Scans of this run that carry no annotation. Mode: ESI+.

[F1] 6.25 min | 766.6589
| m/z | rel. int. |
|---|---|
| 625.511 | 100 |
| 184.073 | 24 |
| 758.570 | 14 |
| 624.506 | 12 |
| 623.502 | 8 |

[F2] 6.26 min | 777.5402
| m/z | rel. int. |
|---|---|
| 777.540 | 100 |
| 502.329 | 14 |
| 478.328 | 11 |
| 575.504 | 5 |
| 649.422 | 5 |
| 737.443 | 3 |
| 758.566 | 3 |
| 184.073 | 2 |
| 443.251 | 2 |
| 759.568 | 1 |
| 637.424 | 1 |
| 419.254 | 1 |
| 664.267 | 1 |
| 775.043 | 1 |
| 478.267 | 1 |
| 490.302 | 1 |
| 772.525 | 1 |
| 761.585 | 1 |
| 509.310 | 1 |
| 748.020 | 1 |
| 640.280 | 1 |
| 760.565 | 1 |
| 346.006 | 1 |

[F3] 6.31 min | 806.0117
| m/z | rel. int. |
|---|---|
| 785.587 | 100 |
| 784.584 | 97 |
| 184.073 | 50 |
| 786.592 | 9 |
| 185.076 | 4 |

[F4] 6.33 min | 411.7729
| m/z | rel. int. |
|---|---|
| 319.195 | 100 |
| 411.772 | 35 |
| 321.211 | 22 |
| 337.206 | 19 |
| 345.210 | 16 |
| 125.001 | 6 |
| 86.099 | 4 |
| 163.018 | 4 |

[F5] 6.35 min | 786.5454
| m/z | rel. int. |
|---|---|
| 184.073 | 100 |
| 185.077 | 47 |
| 186.078 | 20 |
| 784.062 | 10 |
| 125.000 | 4 |

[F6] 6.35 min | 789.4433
| m/z | rel. int. |
|---|---|
| 184.074 | 100 |
| 784.577 | 81 |
| 785.583 | 56 |
| 758.552 | 47 |
| 759.574 | 38 |
| 186.078 | 34 |
| 758.599 | 32 |
| 185.076 | 32 |
| 775.600 | 21 |
| 187.082 | 21 |
| 774.576 | 19 |
| 772.590 | 19 |
| 786.582 | 16 |
| 774.602 | 16 |
| 786.614 | 13 |
| 785.620 | 13 |
| 776.586 | 11 |
| 773.577 | 11 |
| 604.544 | 9 |
| 188.082 | 8 |
| 747.544 | 8 |
| 86.101 | 7 |
| 769.547 | 5 |
| 768.576 | 5 |
| 746.605 | 5 |
| 740.521 | 5 |

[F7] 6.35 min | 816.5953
| m/z | rel. int. |
|---|---|
| 758.567 | 100 |
| 184.073 | 58 |
| 808.578 | 20 |
| 784.586 | 9 |
| 504.340 | 8 |
| 756.474 | 6 |
| 529.344 | 5 |
| 625.500 | 5 |
| 528.340 | 5 |
| 505.331 | 5 |
| 502.320 | 4 |
| 478.328 | 4 |
| 545.358 | 4 |
| 505.362 | 4 |
| 675.543 | 3 |
| 809.542 | 3 |

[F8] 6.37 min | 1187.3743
| m/z | rel. int. |
|---|---|
| 784.581 | 100 |
| 806.564 | 96 |
| 1187.363 | 36 |
| 772.585 | 14 |
| 785.582 | 8 |
| 184.073 | 6 |
| 808.586 | 5 |
| 747.487 | 5 |
| 623.492 | 3 |
| 807.570 | 3 |

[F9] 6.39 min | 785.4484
| m/z | rel. int. |
|---|---|
| 184.073 | 100 |
| 185.076 | 32 |
| 783.063 | 12 |
| 125.000 | 7 |
| 86.098 | 3 |

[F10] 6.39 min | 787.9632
| m/z | rel. int. |
|---|---|
| 184.074 | 100 |
| 185.077 | 46 |
| 186.078 | 32 |
| 784.586 | 10 |
| 785.587 | 9 |
| 773.584 | 8 |
| 772.584 | 8 |
| 785.063 | 7 |
| 187.081 | 4 |

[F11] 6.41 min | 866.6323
| m/z | rel. int. |
|---|---|
| 808.583 | 100 |
| 184.073 | 12 |

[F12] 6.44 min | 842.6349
| m/z | rel. int. |
|---|---|
| 784.583 | 100 |
| 842.631 | 19 |
| 184.072 | 12 |

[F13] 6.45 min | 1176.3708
| m/z | rel. int. |
|---|---|
| 784.582 | 100 |
| 767.576 | 25 |
| 766.575 | 24 |
| 785.585 | 15 |
| 184.073 | 8 |
| 768.580 | 7 |
| 808.583 | 6 |
| 809.587 | 5 |
| 786.588 | 5 |

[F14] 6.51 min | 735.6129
| m/z | rel. int. |
|---|---|
| 184.073 | 100 |
| 185.077 | 31 |
| 733.204 | 7 |
| 125.000 | 3 |

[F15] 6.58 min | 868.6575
| m/z | rel. int. |
|---|---|
| 810.598 | 100 |
| 868.647 | 22 |
| 184.072 | 13 |

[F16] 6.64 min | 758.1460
| m/z | rel. int. |
|---|---|
| 184.073 | 100 |
| 125.001 | 3 |

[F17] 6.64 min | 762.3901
| m/z | rel. int. |
|---|---|
| 184.073 | 100 |
| 185.076 | 23 |
| 186.077 | 6 |
| 124.999 | 4 |

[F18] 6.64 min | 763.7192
| m/z | rel. int. |
|---|---|
| 184.073 | 100 |
| 185.076 | 49 |
| 186.078 | 37 |
| 761.138 | 6 |
| 187.079 | 6 |

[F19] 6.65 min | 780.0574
| m/z | rel. int. |
|---|---|
| 780.060 | 100 |
| 504.344 | 15 |
| 478.327 | 10 |
| 184.073 | 9 |
| 760.581 | 7 |
| 651.941 | 5 |
| 505.347 | 5 |
| 577.517 | 4 |
| 479.333 | 4 |
| 578.527 | 4 |
| 720.533 | 4 |
| 739.449 | 3 |
| 761.580 | 3 |
| 651.442 | 2 |
| 740.459 | 2 |
| 666.283 | 2 |
| 761.604 | 2 |
| 762.611 | 2 |
| 596.543 | 1 |
| 638.423 | 1 |
| 638.957 | 1 |
| 504.275 | 1 |
| 445.267 | 1 |
| 777.584 | 1 |
| 763.584 | 1 |
| 748.589 | 1 |
| 185.073 | 1 |
| 478.257 | 1 |
| 162.943 | 1 |
| 526.335 | 1 |
| 265.259 | 1 |
| 773.577 | 1 |
| 742.511 | 1 |
| 777.552 | 1 |
| 772.494 | 1 |
| 713.432 | 1 |

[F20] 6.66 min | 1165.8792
| m/z | rel. int. |
|---|---|
| 760.583 | 100 |
| 761.587 | 52 |
| 810.598 | 52 |
| 811.601 | 27 |
| 184.073 | 12 |
| 768.580 | 4 |
| 783.552 | 3 |

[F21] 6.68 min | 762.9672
| m/z | rel. int. |
|---|---|
| 184.073 | 100 |
| 185.076 | 46 |
| 186.077 | 19 |
| 760.137 | 8 |
| 125.000 | 4 |

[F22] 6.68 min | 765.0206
| m/z | rel. int. |
|---|---|
| 579.533 | 100 |
| 184.073 | 21 |
| 185.076 | 9 |
| 186.078 | 9 |
| 580.536 | 3 |

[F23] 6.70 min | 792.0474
| m/z | rel. int. |
|---|---|
| 184.073 | 100 |
| 786.596 | 27 |
| 733.617 | 18 |
| 651.533 | 14 |
| 732.494 | 13 |
| 606.554 | 11 |
| 761.594 | 8 |
| 732.577 | 8 |
| 504.348 | 7 |
| 786.629 | 5 |
| 605.546 | 5 |
| 185.074 | 5 |
| 760.577 | 5 |
| 186.075 | 4 |
| 780.581 | 4 |
| 760.598 | 4 |
| 786.555 | 4 |
| 478.317 | 4 |
| 787.604 | 4 |
| 125.002 | 4 |
| 552.338 | 3 |
| 768.578 | 3 |
| 780.599 | 3 |

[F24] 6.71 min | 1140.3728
| m/z | rel. int. |
|---|---|
| 760.582 | 100 |
| 184.074 | 13 |
| 733.638 | 9 |
| 782.575 | 7 |
| 794.614 | 5 |
| 769.576 | 4 |
| 786.591 | 3 |
| 756.618 | 3 |
| 760.636 | 3 |

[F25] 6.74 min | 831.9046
| m/z | rel. int. |
|---|---|
| 810.598 | 100 |
| 811.604 | 89 |
| 184.073 | 39 |

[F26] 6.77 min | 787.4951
| m/z | rel. int. |
|---|---|
| 184.073 | 100 |
| 185.076 | 33 |
| 785.074 | 10 |
| 125.000 | 6 |

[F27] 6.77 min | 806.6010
| m/z | rel. int. |
|---|---|
| 806.596 | 100 |
| 786.600 | 47 |
| 184.073 | 30 |
| 787.607 | 3 |
| 502.330 | 3 |
| 506.355 | 2 |
| 503.330 | 2 |
| 507.369 | 2 |

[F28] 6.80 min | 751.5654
| m/z | rel. int. |
|---|---|
| 362.277 | 100 |
| 361.273 | 89 |
| 610.528 | 68 |
| 390.277 | 60 |
| 391.281 | 52 |
| 733.533 | 11 |
| 485.287 | 10 |
| 388.295 | 8 |
| 484.282 | 7 |
| 387.290 | 6 |
| 292.300 | 5 |
| 293.304 | 5 |
| 203.179 | 5 |
| 609.518 | 4 |
| 269.226 | 4 |
| 749.130 | 3 |
| 465.317 | 3 |

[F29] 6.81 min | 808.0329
| m/z | rel. int. |
|---|---|
| 787.604 | 100 |
| 786.601 | 90 |
| 184.073 | 45 |
| 788.607 | 22 |
| 185.076 | 4 |

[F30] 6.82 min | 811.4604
| m/z | rel. int. |
|---|---|
| 184.073 | 100 |
| 185.076 | 22 |
| 808.993 | 6 |
| 125.000 | 4 |

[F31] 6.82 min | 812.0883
| m/z | rel. int. |
|---|---|
| 184.073 | 100 |
| 185.077 | 19 |
| 125.000 | 5 |
| 809.000 | 3 |

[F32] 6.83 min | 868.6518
| m/z | rel. int. |
|---|---|
| 810.597 | 100 |
| 868.645 | 12 |
| 184.074 | 11 |

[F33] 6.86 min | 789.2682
| m/z | rel. int. |
|---|---|
| 184.073 | 100 |
| 185.076 | 27 |
| 786.600 | 16 |
| 774.597 | 14 |
| 186.077 | 10 |
| 124.999 | 4 |

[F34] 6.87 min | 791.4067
| m/z | rel. int. |
|---|---|
| 184.073 | 100 |
| 788.603 | 53 |
| 787.603 | 52 |
| 786.594 | 41 |
| 185.076 | 34 |
| 186.077 | 33 |
| 777.594 | 28 |
| 776.599 | 24 |
| 789.606 | 23 |
| 774.597 | 19 |
| 606.558 | 18 |
| 778.639 | 15 |
| 778.654 | 13 |
| 637.550 | 9 |
| 187.081 | 9 |
| 734.533 | 6 |
| 775.604 | 5 |
| 786.649 | 4 |
| 777.625 | 4 |
| 761.593 | 4 |
| 760.570 | 4 |
| 125.000 | 4 |
| 775.591 | 3 |

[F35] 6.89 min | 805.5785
| m/z | rel. int. |
|---|---|
| 805.577 | 100 |
| 184.073 | 10 |
| 502.319 | 7 |
| 506.363 | 6 |
| 746.518 | 5 |
| 603.533 | 5 |
| 747.606 | 5 |
| 663.439 | 4 |
| 765.454 | 3 |
| 746.549 | 3 |
| 185.076 | 2 |
| 664.294 | 2 |
| 796.573 | 2 |
| 502.349 | 2 |
| 796.618 | 2 |
| 186.079 | 2 |
| 506.390 | 1 |
| 798.588 | 1 |
| 786.579 | 1 |
| 622.547 | 1 |
| 447.280 | 1 |
| 788.634 | 1 |
| 787.612 | 1 |
| 747.628 | 1 |
| 603.556 | 1 |

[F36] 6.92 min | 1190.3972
| m/z | rel. int. |
|---|---|
| 786.593 | 100 |
| 774.592 | 51 |
| 808.582 | 27 |
| 787.604 | 19 |
| 184.071 | 16 |
| 788.605 | 10 |
| 814.630 | 10 |
| 797.624 | 9 |
| 746.598 | 8 |
| 796.598 | 7 |
| 837.634 | 7 |
| 775.600 | 7 |
| 824.590 | 7 |
| 818.599 | 7 |
| 745.599 | 7 |
| 836.631 | 6 |
| 838.630 | 5 |
| 820.608 | 5 |
| 798.610 | 5 |
| 808.614 | 5 |
| 721.591 | 5 |
| 811.599 | 5 |
| 812.617 | 5 |
| 809.602 | 5 |
| 746.622 | 4 |
| 797.573 | 4 |
| 794.574 | 4 |
| 747.602 | 4 |
| 813.620 | 3 |
| 796.567 | 3 |
| 782.617 | 3 |

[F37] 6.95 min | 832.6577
| m/z | rel. int. |
|---|---|
| 774.597 | 100 |
| 184.073 | 16 |
| 745.583 | 10 |
| 773.514 | 10 |
| 649.516 | 10 |
| 773.565 | 4 |

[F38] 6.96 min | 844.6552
| m/z | rel. int. |
|---|---|
| 786.596 | 100 |
| 184.073 | 19 |

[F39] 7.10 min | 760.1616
| m/z | rel. int. |
|---|---|
| 184.074 | 100 |
| 125.000 | 3 |

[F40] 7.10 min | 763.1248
| m/z | rel. int. |
|---|---|
| 184.074 | 100 |
| 125.000 | 4 |

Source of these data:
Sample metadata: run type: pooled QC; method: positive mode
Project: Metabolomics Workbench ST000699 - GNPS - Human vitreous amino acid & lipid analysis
